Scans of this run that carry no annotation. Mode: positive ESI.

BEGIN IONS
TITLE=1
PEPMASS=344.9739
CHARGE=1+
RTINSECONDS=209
313.2607 4
314.9651 4
326.1365 13
327.0879 100
328.0842 9
328.9949 22
END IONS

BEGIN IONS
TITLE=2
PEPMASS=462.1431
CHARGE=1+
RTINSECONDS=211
444.1731 22
445.0959 100
453.3556 8
END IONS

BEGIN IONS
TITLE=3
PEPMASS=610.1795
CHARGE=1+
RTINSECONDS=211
149.0437 15
221.0826 27
239.0929 14
281.0488 12
285.0074 33
299.0594 19
355.0669 100
400.9815 9
415.0330 8
418.9923 7
END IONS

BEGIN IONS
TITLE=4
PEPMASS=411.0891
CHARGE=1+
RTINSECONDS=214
274.8374 83
355.3328 14
368.3821 8
369.2452 45
392.3162 20
393.1697 100
394.1153 24
394.9694 11
402.1629 22
403.0054 29
END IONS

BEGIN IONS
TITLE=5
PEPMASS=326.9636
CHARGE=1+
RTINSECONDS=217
133.0271 8
174.9765 9
177.0715 4
250.9763 100
253.2222 4
267.2858 4
291.2494 4
308.1778 8
309.1472 26
310.2876 5
END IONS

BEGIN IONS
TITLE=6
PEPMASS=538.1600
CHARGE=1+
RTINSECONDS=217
149.0436 69
281.0490 48
283.0460 56
299.0595 84
300.0599 37
301.0567 100
346.9717 29
417.0312 55
521.9138 35
522.9114 27
END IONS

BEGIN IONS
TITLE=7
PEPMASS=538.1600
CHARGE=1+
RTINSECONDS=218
280.9895 9
282.0112 4
282.9843 10
505.0444 34
520.0984 14
521.1050 100
521.7187 5
END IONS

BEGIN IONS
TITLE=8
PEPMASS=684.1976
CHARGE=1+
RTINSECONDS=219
149.0435 40
167.0540 13
221.0829 35
225.0411 35
239.0931 16
285.0075 38
299.0588 23
341.0154 52
355.0656 30
359.0255 100
END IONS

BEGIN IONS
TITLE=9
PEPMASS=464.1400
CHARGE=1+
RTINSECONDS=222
115.8954 12
124.9758 11
142.8718 11
158.9635 22
233.0418 10
297.0218 10
404.9364 100
406.9124 13
445.9998 41
451.0812 11
END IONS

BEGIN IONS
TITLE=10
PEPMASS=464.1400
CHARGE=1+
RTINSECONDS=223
327.9584 11
379.0271 6
404.9873 11
420.2430 5
428.3133 7
434.0577 5
446.1797 84
447.1064 100
455.0461 9
458.4522 5
END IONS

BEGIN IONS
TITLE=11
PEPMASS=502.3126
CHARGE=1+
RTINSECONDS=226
121.0277 22
122.0781 16
128.9525 100
144.9256 22
156.9476 32
263.0416 19
370.8809 16
428.4754 16
470.6728 15
485.1205 20
END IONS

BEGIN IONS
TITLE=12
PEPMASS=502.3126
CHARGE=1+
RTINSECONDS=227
281.0938 16
361.2923 48
415.2519 19
453.8146 12
480.5139 16
484.2513 61
485.4056 100
493.2654 28
494.2953 13
496.1500 19
END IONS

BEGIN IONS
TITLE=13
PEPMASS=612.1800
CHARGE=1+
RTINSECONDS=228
149.0439 21
221.0824 34
239.0930 17
285.0072 27
287.0046 29
299.0592 20
301.0566 13
355.0670 61
356.0674 36
357.0645 100
END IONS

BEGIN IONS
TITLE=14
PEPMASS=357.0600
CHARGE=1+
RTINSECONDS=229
91.0568 22
93.0537 4
108.0438 4
164.9188 5
268.9931 5
270.9729 7
285.0076 27
286.0076 15
287.0045 100
357.0634 21
END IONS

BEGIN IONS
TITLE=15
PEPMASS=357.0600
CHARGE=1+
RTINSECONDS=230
245.1770 21
267.0015 30
268.0676 24
268.9447 100
287.0590 10
297.2674 8
299.0273 9
339.1255 45
340.0756 16
341.0700 23
END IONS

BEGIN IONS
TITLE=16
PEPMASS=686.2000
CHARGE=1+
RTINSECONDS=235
341.0008 8
342.9720 11
355.0563 11
356.1781 8
357.0159 14
429.0784 54
430.1133 37
431.0646 100
668.3743 15
674.7480 7
END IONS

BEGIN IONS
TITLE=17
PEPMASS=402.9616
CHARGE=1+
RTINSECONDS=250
283.2980 12
343.0880 6
367.0450 8
373.2940 11
384.3247 11
385.1972 100
386.1768 56
387.0461 14
387.9240 24
394.6794 7
END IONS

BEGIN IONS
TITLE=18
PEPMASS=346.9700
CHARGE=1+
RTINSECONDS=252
108.0436 100
109.0468 6
139.0715 5
151.0715 11
239.0795 5
254.0445 6
269.9751 9
271.9544 4
311.0384 9
329.0491 41
END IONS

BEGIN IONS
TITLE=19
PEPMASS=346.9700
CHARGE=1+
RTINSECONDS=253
108.0688 3
271.9998 3
311.1095 7
317.1876 5
319.1026 6
328.2093 8
329.1552 100
330.2405 11
338.3055 31
339.1773 3
END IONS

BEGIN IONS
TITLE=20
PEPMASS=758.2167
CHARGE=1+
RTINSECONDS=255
184.1099 11
281.0739 73
341.0994 14
355.0219 15
415.1554 10
429.1119 56
503.0896 100
723.6592 8
740.4982 15
742.2993 8
END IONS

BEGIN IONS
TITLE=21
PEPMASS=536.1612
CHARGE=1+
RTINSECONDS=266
149.0437 47
167.0542 14
221.0825 10
223.0618 8
281.0491 66
299.0595 100
341.0152 8
344.9735 26
359.0258 14
415.0331 37
END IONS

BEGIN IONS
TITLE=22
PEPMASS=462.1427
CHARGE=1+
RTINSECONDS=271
418.3545 7
444.1847 24
445.1085 100
452.9722 5
453.8572 5
END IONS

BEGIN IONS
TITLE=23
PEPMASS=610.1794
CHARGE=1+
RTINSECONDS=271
149.0436 14
221.0824 26
239.0928 14
281.0490 13
285.0073 35
299.0594 21
355.0667 100
400.9808 9
415.0327 8
418.9918 7
END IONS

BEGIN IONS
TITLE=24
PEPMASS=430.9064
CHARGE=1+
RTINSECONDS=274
158.9231 42
208.9932 10
294.9143 8
318.8783 51
320.8801 100
340.9953 13
342.0045 33
342.9730 40
413.2128 37
414.2243 9
END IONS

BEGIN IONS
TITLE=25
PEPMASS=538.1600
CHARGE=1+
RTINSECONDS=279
149.0437 74
167.0543 23
281.0493 56
282.0493 27
283.0462 66
299.0595 80
300.0598 40
301.0567 100
346.9720 31
417.0317 62
END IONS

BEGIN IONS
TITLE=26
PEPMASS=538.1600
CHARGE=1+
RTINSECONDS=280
280.9731 9
281.9873 3
282.9820 11
505.0716 35
520.1736 11
521.0998 100
END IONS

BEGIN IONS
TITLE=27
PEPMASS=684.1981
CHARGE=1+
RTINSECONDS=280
91.0567 13
149.0435 33
221.0824 35
225.0415 39
239.0926 21
285.0074 40
299.0593 22
341.0147 54
355.0675 25
359.0255 100
END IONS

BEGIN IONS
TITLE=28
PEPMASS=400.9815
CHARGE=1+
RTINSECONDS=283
299.1649 14
300.1317 37
301.1918 16
341.0670 37
355.2472 14
365.1891 19
371.1806 48
383.2313 100
384.1755 33
386.0011 30
END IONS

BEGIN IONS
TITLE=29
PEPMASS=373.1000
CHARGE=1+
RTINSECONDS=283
91.0570 16
111.0431 10
164.9188 10
169.0842 8
187.0949 34
283.0475 8
285.0077 23
286.0097 12
287.0044 100
357.0657 46
END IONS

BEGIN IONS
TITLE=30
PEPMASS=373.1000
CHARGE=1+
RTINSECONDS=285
355.2227 12
356.2083 15
357.0834 100
END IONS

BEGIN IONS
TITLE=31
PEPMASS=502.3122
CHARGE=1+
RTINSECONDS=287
121.0273 96
133.0851 100
164.9194 67
260.7780 35
306.8480 58
361.3661 43
405.2485 32
409.1046 38
449.2681 33
485.1221 80
END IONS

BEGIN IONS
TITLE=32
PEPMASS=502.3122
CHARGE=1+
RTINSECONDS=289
221.0768 8
361.3222 35
404.7148 34
415.1535 14
459.3016 12
472.3615 8
484.2253 78
485.2803 100
493.2231 17
494.0460 15
END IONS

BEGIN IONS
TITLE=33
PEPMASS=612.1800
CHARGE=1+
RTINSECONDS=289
149.0435 16
221.0825 26
239.0926 17
281.0489 14
285.0074 27
287.0041 25
299.0597 16
355.0670 63
356.0675 36
357.0647 100
END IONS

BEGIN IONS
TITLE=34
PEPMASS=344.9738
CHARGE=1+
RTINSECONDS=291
108.0435 94
151.0708 5
239.0796 6
253.0587 7
268.9761 100
270.9554 23
293.0117 7
294.9909 8
310.0381 58
328.0482 98
END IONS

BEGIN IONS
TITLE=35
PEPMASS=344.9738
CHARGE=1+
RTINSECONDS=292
108.0571 4
302.1364 4
327.2187 15
328.0607 100
329.1152 19
330.0198 3
END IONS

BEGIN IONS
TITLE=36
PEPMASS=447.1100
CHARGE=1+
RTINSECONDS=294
343.1013 4
417.2064 9
429.2150 20
430.3107 11
431.0713 100
END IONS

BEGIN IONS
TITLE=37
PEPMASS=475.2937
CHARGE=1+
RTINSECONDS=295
363.1838 10
416.2393 4
419.2099 100
445.2660 7
457.2750 19
458.2237 10
466.1885 4
END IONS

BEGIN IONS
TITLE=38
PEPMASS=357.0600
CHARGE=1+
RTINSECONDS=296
91.0569 14
93.0533 3
108.0437 12
268.9942 4
270.9731 7
285.0077 24
286.0079 17
287.0047 100
357.0643 80
END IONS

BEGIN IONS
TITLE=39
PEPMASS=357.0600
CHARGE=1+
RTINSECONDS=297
245.1667 12
267.1180 16
268.9973 73
296.7060 14
311.1030 16
313.0984 12
339.1570 100
340.1691 37
341.1059 14
348.8444 19
END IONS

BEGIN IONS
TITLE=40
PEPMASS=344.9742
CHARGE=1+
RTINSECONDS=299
283.2313 4
299.2212 3
300.2054 4
309.0193 4
326.2352 7
327.1315 100
328.1641 65
328.9144 13
END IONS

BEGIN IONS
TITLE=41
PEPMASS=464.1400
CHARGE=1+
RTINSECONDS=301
164.9188 23
180.8927 47
237.8129 15
303.2618 11
310.2606 13
322.8234 43
345.7088 13
404.9380 100
406.9175 25
428.2444 13
END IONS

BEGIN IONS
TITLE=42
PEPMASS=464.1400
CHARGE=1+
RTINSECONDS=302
420.1671 9
428.2192 5
429.1680 26
434.3322 6
446.1347 83
447.1131 100
454.9621 13
455.9639 10
458.2709 6
464.1404 25
END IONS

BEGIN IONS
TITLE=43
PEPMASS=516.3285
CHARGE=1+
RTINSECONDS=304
426.7558 11
430.9963 14
480.1825 13
481.0971 27
486.2592 15
487.2400 12
498.1899 66
499.1635 100
507.0483 18
507.9032 13
END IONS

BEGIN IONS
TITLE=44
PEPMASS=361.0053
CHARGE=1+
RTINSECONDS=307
299.1080 7
319.9940 7
325.1338 7
326.8908 40
331.0480 8
342.3745 10
343.1080 100
344.1853 16
344.9529 7
351.9467 7
END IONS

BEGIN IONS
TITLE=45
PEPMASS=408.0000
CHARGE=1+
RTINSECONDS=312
294.0199 17
313.8890 62
332.0992 9
347.9242 34
365.8442 18
366.8743 100
384.8943 22
389.2654 10
390.0914 54
390.9388 36
END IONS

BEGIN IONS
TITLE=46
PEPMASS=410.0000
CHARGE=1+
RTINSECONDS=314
296.0183 63
315.8865 48
349.9936 35
364.1648 18
368.8889 100
387.0256 20
391.9138 73
392.9176 47
393.8390 50
400.9758 21
END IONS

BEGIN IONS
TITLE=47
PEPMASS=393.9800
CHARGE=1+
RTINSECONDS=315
197.1789 18
280.0920 33
299.8755 30
350.0566 24
351.7222 18
352.9475 57
375.4643 35
376.1404 100
377.1310 68
384.9571 23
END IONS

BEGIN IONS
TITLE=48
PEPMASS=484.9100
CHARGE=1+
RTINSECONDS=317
371.0717 33
443.2319 4
443.9078 100
461.8470 16
466.1064 5
467.0617 26
467.9166 13
END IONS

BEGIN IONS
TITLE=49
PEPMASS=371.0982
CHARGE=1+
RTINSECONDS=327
91.0567 13
133.0848 12
149.0433 4
195.0975 9
266.9952 5
268.9758 7
285.0074 100
299.0592 5
301.1154 11
355.0668 38
END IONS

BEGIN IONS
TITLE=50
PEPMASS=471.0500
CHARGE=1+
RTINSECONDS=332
174.9683 62
192.9789 28
211.0044 29
222.9891 67
237.0200 18
240.9994 90
267.0299 16
336.9807 100
355.0448 27
357.0609 41
END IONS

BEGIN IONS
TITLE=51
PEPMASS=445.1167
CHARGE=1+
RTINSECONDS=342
149.0436 42
158.9627 100
167.0542 10
225.0410 12
304.8665 15
324.9849 11
341.0152 48
359.0255 96
380.8431 10
398.8529 46
END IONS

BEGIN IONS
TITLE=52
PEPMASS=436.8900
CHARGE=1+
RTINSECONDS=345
302.0720 5
323.1245 17
324.8703 9
342.8477 100
360.9481 9
395.8834 7
418.2386 7
419.1155 28
419.9643 9
428.2753 5
END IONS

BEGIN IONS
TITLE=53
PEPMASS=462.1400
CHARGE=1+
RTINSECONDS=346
119.0847 43
120.0880 17
291.9366 55
309.9482 16
362.9079 44
380.9140 15
386.8731 41
402.9606 100
404.9387 38
444.0225 76
END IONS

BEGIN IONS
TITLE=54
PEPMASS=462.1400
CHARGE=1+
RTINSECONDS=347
348.0110 7
367.8779 40
385.9261 7
420.9211 23
427.1221 9
432.1722 6
444.0271 40
444.9856 100
445.7892 8
453.4700 9
END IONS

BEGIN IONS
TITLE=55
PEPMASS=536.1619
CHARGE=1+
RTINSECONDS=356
149.0436 48
167.0541 16
221.0824 9
223.0618 9
281.0490 67
299.0594 100
344.9734 24
359.0257 15
415.0330 38
520.9141 8
END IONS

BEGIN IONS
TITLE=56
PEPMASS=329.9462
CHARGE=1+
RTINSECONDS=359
163.1346 5
252.0253 5
252.9954 6
253.9654 8
288.8706 33
311.1968 36
312.0749 100
312.9786 23
320.7878 9
321.6584 5
END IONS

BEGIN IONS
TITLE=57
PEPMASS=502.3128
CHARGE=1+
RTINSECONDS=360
121.0277 86
133.0843 41
146.1172 24
268.9186 26
290.9371 61
291.9364 100
362.9116 38
378.9288 25
405.2116 26
485.1227 60
END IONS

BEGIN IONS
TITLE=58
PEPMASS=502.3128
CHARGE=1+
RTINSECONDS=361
361.2467 20
387.8842 15
460.8742 79
461.8806 100
478.9130 14
479.9281 17
484.2766 75
485.1749 86
486.0261 14
494.0044 15
END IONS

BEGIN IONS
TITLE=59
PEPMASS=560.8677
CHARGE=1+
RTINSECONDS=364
158.9082 100
424.9661 23
447.0676 28
466.9005 17
519.9501 10
530.9807 19
542.4303 19
543.2894 69
544.2911 15
551.9031 11
END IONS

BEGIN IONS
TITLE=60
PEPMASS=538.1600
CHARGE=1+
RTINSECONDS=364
149.0436 65
281.0488 57
283.0463 60
299.0591 91
300.0599 38
301.0566 100
346.9713 33
378.8832 57
417.0310 60
460.9456 32
END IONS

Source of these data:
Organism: Homo sapiens
Mass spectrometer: LTQ Orbitrap Velos
Preparation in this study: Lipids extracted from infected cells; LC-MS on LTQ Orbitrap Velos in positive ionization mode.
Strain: 2B4
Time: 24 h post-infection
Dose: MOI 5
Treatment: icSARS-CoV delta ORF6 mutant infection
Material: cells
Method: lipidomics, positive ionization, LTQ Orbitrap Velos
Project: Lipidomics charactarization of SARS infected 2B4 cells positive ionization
